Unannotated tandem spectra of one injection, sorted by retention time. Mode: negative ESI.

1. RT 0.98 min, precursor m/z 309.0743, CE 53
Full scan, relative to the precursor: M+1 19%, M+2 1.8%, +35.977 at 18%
96.9609	100
161.0232	20
79.9577	18
95.9531	8
191.8213	7
99.9714	7
281.7025	6
58.0186	6

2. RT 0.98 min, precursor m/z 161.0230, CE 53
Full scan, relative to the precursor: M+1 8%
74.0120	100
91.9727	67
108.2605	57
63.7739	50
66.5897	45

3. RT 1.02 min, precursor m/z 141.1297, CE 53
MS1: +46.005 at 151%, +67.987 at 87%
85.0662	100
141.1303	92
122.8337	92
96.9610	83
93.8951	81
91.9733	78

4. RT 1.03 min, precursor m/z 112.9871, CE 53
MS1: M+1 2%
68.9958	100
112.9872	5

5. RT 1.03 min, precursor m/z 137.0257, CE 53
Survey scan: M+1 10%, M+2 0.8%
93.0355	100
137.0258	18
65.0396	8

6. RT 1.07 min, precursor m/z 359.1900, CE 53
79.9578	100
76.6775	26
56.2277	23
182.7759	21
67.6952	21
72.8071	20
68.1588	19
55.4036	18

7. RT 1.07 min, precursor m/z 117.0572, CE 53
99.9269	100
59.0137	42
117.0573	34
71.0502	24
73.0296	22

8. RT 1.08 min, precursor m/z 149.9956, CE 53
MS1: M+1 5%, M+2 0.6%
149.9956	100
106.0061	92
91.9739	29
107.3670	22
118.2611	22
110.7465	20

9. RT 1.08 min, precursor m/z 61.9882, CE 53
61.9883	100

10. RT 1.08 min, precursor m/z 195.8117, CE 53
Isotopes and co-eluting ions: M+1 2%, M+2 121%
160.8432	100
195.8116	24
192.4934	6
106.0600	6
139.5802	6
57.2300	5

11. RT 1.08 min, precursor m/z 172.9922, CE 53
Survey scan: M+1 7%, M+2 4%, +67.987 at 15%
93.0354	100
172.9922	17
79.9577	12
111.0829	2

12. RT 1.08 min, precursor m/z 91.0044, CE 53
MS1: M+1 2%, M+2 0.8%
67.2831	100
80.1375	96
53.9512	95
71.4516	88
56.2451	83
81.9211	75

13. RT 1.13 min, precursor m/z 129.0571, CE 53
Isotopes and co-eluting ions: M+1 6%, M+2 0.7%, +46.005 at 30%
84.9437	100
91.9742	65
99.9263	58
63.9677	54
85.1149	54

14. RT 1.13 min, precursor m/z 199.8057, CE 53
187.9828	100
65.1428	80
75.2879	75
88.1248	74
53.4002	71
59.2900	67
63.8489	66
59.3410	66

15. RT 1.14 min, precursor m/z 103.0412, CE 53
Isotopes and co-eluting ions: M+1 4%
59.0137	100
73.0300	63
76.4543	56
103.0412	54
74.4848	51
66.8088	47

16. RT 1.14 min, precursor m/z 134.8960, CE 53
134.8960	100
99.9268	42
85.0839	7

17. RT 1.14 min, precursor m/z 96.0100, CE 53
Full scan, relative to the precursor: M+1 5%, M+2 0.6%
68.0142	100
50.0033	50
96.0099	30
91.9748	14

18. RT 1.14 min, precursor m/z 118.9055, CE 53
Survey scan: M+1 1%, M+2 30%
93.4158	100
106.5145	86
104.0074	81
54.3394	77
59.8468	75
54.1219	74

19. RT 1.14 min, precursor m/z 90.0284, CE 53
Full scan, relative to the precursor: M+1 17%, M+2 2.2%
90.0287	100
68.1568	33
52.4563	31
58.6414	27

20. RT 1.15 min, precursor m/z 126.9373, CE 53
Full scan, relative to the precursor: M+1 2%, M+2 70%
82.9466	100
123.5371	39
67.2792	38
53.1442	32
73.7008	30
75.8168	29
61.4137	27
53.2799	26
50.9893	26
52.3359	24
51.3545	24

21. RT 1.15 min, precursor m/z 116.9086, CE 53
99.9269	100
107.1196	10

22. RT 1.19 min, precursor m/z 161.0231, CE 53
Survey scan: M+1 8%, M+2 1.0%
161.0232	100
73.0085	19
121.0114	16
111.7249	14
59.2008	10

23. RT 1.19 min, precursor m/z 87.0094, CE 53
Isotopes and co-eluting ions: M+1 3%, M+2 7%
57.3334	100
80.4326	86

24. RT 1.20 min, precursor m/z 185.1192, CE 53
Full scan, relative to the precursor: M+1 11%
142.1331	100
86.0700	71
59.0133	62
165.9893	40
69.0344	40
70.0339	37
124.9335	36
59.0336	31

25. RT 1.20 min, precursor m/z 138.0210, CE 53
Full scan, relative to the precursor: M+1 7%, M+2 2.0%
138.0209	100
108.0229	60
127.1233	12
104.0524	11
136.0769	10
59.0753	8

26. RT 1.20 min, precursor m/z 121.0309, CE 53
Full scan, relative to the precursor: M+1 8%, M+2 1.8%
121.0309	100
93.3205	8
89.0180	8
103.2079	8
107.5416	7
96.2209	7
50.5550	7

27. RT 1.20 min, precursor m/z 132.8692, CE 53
132.8690	100
106.0470	26
87.0546	22
112.9111	21
62.0331	17

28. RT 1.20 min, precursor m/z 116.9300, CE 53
99.9269	100
116.9299	67
59.0136	13
102.9386	11

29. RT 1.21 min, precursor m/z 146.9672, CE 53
61.9882	100
103.1436	16
72.3672	15
103.3643	15
76.5875	14
137.1111	14
52.7415	11
54.0895	10

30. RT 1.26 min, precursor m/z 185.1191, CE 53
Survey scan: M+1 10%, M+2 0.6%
59.0137	100
143.0512	22
172.0544	22
147.0465	19
109.8427	15
180.1628	15
116.9561	15
67.9130	12

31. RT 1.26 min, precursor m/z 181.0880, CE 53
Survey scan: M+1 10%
137.0984	100
181.0880	22
63.0856	6
110.0786	5
55.0743	5

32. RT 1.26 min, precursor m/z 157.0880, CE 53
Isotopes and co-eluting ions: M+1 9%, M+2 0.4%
59.0138	100
91.9746	10
111.5040	7
98.4165	7
131.5799	7
50.4570	7
73.6584	6
52.6932	6
59.8116	6
109.9637	6
68.8645	6

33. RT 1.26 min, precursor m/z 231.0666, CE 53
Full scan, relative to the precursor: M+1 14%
187.0776	100
143.0515	48
151.0411	34
172.0544	31
147.0463	26
186.0691	22
144.0591	21
178.8950	15
195.2301	14
97.1201	13
91.1005	11
91.9765	11

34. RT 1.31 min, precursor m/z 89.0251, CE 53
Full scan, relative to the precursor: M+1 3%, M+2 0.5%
89.0251	100
87.0092	2
82.1430	2
80.4066	2
81.0290	2
69.7786	2
60.8346	2

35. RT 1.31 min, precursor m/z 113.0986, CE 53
68.9959	100
91.9758	53
63.9244	31
52.9912	24

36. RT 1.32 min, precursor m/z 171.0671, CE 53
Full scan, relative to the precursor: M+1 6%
162.6855	100
127.0777	97
122.6848	88
111.3188	88
112.0376	85
153.5579	84
95.6419	82
72.4170	80
58.6128	74
51.3629	69

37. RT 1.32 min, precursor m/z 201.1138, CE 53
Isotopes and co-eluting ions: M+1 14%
201.1145	100
139.1141	77
90.9059	17
51.9076	15

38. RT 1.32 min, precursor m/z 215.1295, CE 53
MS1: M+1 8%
78.9194	100
153.1296	53
215.1307	44
62.9467	25
103.1025	24
116.0200	23
82.9790	22
79.9237	20
59.8912	20

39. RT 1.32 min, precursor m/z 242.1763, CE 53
162.0265	100
122.0143	12
161.0231	11
74.0119	4
142.0204	3

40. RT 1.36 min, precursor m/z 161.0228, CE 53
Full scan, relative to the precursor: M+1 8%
144.5040	100
89.9575	93
97.7211	93
140.9460	85
72.1681	83
55.7740	78

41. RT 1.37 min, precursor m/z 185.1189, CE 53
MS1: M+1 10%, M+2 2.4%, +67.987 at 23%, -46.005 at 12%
185.1195	100
167.1087	62
72.9934	32
67.9789	29
92.0127	27
74.8748	24

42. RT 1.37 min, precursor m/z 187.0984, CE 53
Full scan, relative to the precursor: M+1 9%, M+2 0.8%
125.0984	100
187.0983	93
143.0513	14
91.9754	13
97.0669	11
57.0344	10
123.0829	8
141.1300	6
95.0512	4
96.8871	3
84.9233	2

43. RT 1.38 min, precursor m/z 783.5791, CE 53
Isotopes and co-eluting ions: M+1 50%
392.2886	100
391.2841	89
91.9741	35
697.4733	19
381.9478	17
179.1609	15
549.8398	15
91.9535	15

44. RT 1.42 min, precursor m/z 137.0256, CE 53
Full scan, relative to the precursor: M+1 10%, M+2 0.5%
93.0355	100
137.0257	16
65.0397	8

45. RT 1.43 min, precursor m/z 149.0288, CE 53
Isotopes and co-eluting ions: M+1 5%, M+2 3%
149.0287	100
101.0255	26
57.0345	11
103.0411	9
126.0844	9
85.9273	7

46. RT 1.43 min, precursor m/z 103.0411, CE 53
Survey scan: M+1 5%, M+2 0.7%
58.0378	100
57.0344	29
86.0333	5
91.9760	3

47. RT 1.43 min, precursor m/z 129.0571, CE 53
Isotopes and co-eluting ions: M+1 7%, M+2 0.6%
91.9754	100
71.0766	74
112.5772	74
98.7897	70
61.2889	63

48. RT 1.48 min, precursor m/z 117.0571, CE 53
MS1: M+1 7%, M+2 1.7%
117.0571	100
71.0503	71
59.0137	44
87.0458	19
73.0296	9

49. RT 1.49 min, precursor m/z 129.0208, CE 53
85.0300	100
129.0205	49
101.0256	48
84.9437	10
101.0200	7

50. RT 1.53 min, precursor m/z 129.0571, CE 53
129.0566	100
96.1755	29
91.9740	29
80.3034	27
103.1287	26
73.1233	26
51.7012	24

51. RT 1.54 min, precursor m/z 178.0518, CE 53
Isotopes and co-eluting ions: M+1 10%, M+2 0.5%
134.0625	100
178.0520	98
132.0469	7

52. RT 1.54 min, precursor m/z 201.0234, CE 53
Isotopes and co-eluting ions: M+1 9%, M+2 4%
121.0672	100
201.0236	55
79.9577	37
106.0437	21
80.9655	3
108.0229	2

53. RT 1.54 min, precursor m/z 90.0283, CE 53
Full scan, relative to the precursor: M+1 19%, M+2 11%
90.0285	100
72.0173	2
88.0128	2

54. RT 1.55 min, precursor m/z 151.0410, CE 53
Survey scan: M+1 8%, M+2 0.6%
137.0211	100
109.0261	42
93.0308	34
96.0180	31
95.0146	23
136.0176	15
108.0230	13
92.0278	11
92.0229	8
124.0134	5
83.0096	3
91.0195	3
82.0064	2
122.0338	2

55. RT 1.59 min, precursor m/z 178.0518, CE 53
79.9576	100
135.0666	25
98.9919	18
140.1641	15
139.1372	14

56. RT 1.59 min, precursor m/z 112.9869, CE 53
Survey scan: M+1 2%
68.9958	100
112.9870	4

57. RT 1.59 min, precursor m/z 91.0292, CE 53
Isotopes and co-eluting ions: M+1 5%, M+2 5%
91.0293	100
89.0136	3
73.0182	2
71.0136	1

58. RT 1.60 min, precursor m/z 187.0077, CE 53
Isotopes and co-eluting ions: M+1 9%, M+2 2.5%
107.0516	100
115.0222	40
79.9577	26
187.0079	24
123.0465	5
106.0436	4
80.9658	3

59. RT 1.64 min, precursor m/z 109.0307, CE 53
109.0308	100
88.1215	23
91.9737	23
52.9601	17

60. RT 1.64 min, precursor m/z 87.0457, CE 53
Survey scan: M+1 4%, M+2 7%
87.0457	100
69.0346	8

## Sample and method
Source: Rattus norvegicus
Acquired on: Thermo Q Exactive Orbitrap
Study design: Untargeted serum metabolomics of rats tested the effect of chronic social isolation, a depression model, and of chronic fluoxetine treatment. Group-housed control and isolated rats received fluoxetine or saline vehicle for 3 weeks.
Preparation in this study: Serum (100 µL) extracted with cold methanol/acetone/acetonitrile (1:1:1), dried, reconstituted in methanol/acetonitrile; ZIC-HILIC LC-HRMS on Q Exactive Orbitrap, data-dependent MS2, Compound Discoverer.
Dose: 15 mg/kg/day
Time: 3 weeks treatment
Treatment: fluoxetine
Health: chronic social isolation (depression model)
Material: serum
Project: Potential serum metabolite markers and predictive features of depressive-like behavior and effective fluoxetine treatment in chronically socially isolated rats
